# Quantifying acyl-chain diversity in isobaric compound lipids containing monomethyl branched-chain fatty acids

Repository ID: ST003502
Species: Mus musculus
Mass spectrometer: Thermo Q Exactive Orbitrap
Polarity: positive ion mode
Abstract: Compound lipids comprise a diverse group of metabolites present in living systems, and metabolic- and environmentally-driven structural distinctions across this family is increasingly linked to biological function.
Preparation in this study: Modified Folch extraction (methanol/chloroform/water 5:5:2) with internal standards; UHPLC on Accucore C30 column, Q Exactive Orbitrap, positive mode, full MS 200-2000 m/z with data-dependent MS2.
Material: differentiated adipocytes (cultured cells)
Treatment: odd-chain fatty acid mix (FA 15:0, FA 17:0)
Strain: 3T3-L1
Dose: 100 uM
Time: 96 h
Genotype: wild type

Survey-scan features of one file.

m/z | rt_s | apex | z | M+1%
662.511 | 1218 | 4.7e5 | 1 | 51
1486.083 | 1219 | 4.1e6 | 1 | 83
1512.098 | 1219 | 1.1e6 | 1 | 84
1554.147 | 1219 | 7.5e5 | 1 | 108
848.615 | 1219 | 7.4e5 | 1 | 62
855.658 | 1219 | 5.1e5 | 1 | 69
1566.145 | 1219 | 4.9e5 | 1 | 118
786.540 | 1219 | 4.5e5 | - | -
870.661 | 1219 | 3.5e5 | - | -
1536.098 | 1220 | 2.6e6 | 1 | 101
627.534 | 1220 | 2.3e6 | 1 | 43
790.534 | 1220 | 2.2e6 | 1 | 50
1456.073 | 1220 | 1.3e6 | 1 | 107
869.673 | 1220 | 7.6e5 | - | -
1406.057 | 1220 | 6.7e5 | 1 | 102
862.631 | 1221 | 8.4e5 | 1 | 48
1506.086 | 1221 | 7.9e5 | 1 | 95
1482.090 | 1221 | 5.1e5 | 1 | 66
1562.112 | 1221 | 4.3e5 | 1 | 97
710.508 | 1221 | 3.6e5 | - | -
547.508 | 1221 | 3.5e5 | 1 | 41
809.652 | 1221 | 9.3e5 | 1 | 52
1516.130 | 1221 | 7.9e5 | 1 | 95
822.635 | 1221 | 7.5e5 | 1 | 41
1534.185 | 1221 | 3.7e5 | 1 | 107
733.621 | 1222 | 2.8e6 | 1 | 46
836.614 | 1223 | 3.1e6 | 1 | 47
1542.145 | 1223 | 1.6e6 | 1 | 91
760.527 | 1223 | 6.1e5 | - | -
1496.162 | 1223 | 4.9e5 | 1 | 69
1522.178 | 1224 | 3.2e6 | 1 | 93
1512.134 | 1224 | 6.9e5 | 1 | 119
575.463 | 1224 | 3.9e5 | - | -
535.472 | 1225 | 1.9e6 | 1 | 31
1586.209 | 1225 | 1.4e6 | 1 | 84
1574.209 | 1225 | 1.1e6 | 1 | 84
605.550 | 1225 | 8.7e5 | 1 | 56
1560.194 | 1225 | 7.8e5 | 1 | 83
691.542 | 1225 | 3.6e5 | - | -
570.508 | 1226 | 2.6e6 | 1 | 47
1518.185 | 1226 | 1.8e6 | 1 | 104
838.630 | 1226 | 1.6e6 | - | -
299.257 | 1226 | 9.0e5 | 1 | 23
1545.199 | 1226 | 7.1e5 | - | -
814.560 | 1226 | 3.9e5 | - | -
1295.365 | 1227 | 8.9e5 | 1 | 113
1294.363 | 1227 | 5.6e5 | - | -
553.483 | 1227 | 4.3e5 | - | -
210.278 | 1227 | 3.9e5 | - | -
596.524 | 1227 | 3.6e6 | 1 | 37
782.568 | 1227 | 2.3e6 | 1 | 46
311.257 | 1227 | 1.2e6 | 1 | 22
561.487 | 1227 | 1.0e6 | 1 | 38
1570.176 | 1227 | 8.9e5 | 1 | 74
325.273 | 1227 | 7.1e5 | - | -
835.601 | 1227 | 3.8e5 | - | -
1530.149 | 1228 | 6.8e5 | 1 | 91
797.081 | 1228 | 3.5e5 | - | -
540.534 | 1229 | 9.2e5 | 1 | 36
813.557 | 1229 | 4.3e5 | - | -
824.616 | 1230 | 2.7e6 | 1 | 47
766.573 | 1230 | 1.8e6 | 1 | 38
1520.199 | 1230 | 1.4e6 | 1 | 76
1526.151 | 1230 | 8.8e5 | 1 | 74
1500.138 | 1230 | 8.1e5 | 1 | 110
778.534 | 1230 | 5.8e5 | 1 | 61
820.618 | 1231 | 9.1e5 | 1 | 49
572.488 | 1231 | 7.0e5 | 1 | 29
806.569 | 1231 | 5.6e5 | 1 | 47
615.534 | 1231 | 5.2e5 | 1 | 46
850.629 | 1231 | 4.4e5 | 1 | 54
486.297 | 1231 | 3.7e5 | - | -
1495.184 | 1231 | 3.6e5 | - | -
585.524 | 1231 | 3.6e5 | 1 | 41
797.652 | 1232 | 3.1e6 | 1 | 51
748.525 | 1232 | 1.7e6 | 1 | 38
808.643 | 1232 | 1.4e6 | - | -
1478.095 | 1232 | 4.2e5 | 1 | 65
598.504 | 1233 | 4.3e6 | 1 | 46
282.278 | 1233 | 3.8e6 | 1 | 18
596.608 | 1233 | 3.4e6 | 1 | 37
581.572 | 1233 | 1.3e6 | - | -
281.294 | 1233 | 1.1e6 | 1 | 22
1074.063 | 1233 | 5.9e5 | 1 | 75
575.491 | 1233 | 5.1e5 | 1 | 40
772.620 | 1233 | 4.3e6 | 1 | 53
559.517 | 1233 | 3.3e6 | 1 | 35
1096.045 | 1233 | 5.1e5 | 1 | 72
595.587 | 1233 | 4.9e5 | - | -
798.541 | 1233 | 4.8e5 | - | -
652.551 | 1234 | 2.5e6 | 1 | 48
768.587 | 1234 | 1.7e6 | 1 | 44
666.566 | 1234 | 7.4e5 | 1 | 34
680.582 | 1234 | 6.3e5 | 1 | 66
353.268 | 1234 | 5.6e5 | 1 | 24
785.622 | 1234 | 3.7e5 | - | -
694.597 | 1234 | 3.6e5 | 1 | 53
629.474 | 1235 | 1.3e6 | 1 | 38
658.539 | 1235 | 8.3e5 | 1 | 49
645.448 | 1235 | 4.3e5 | 1 | 49
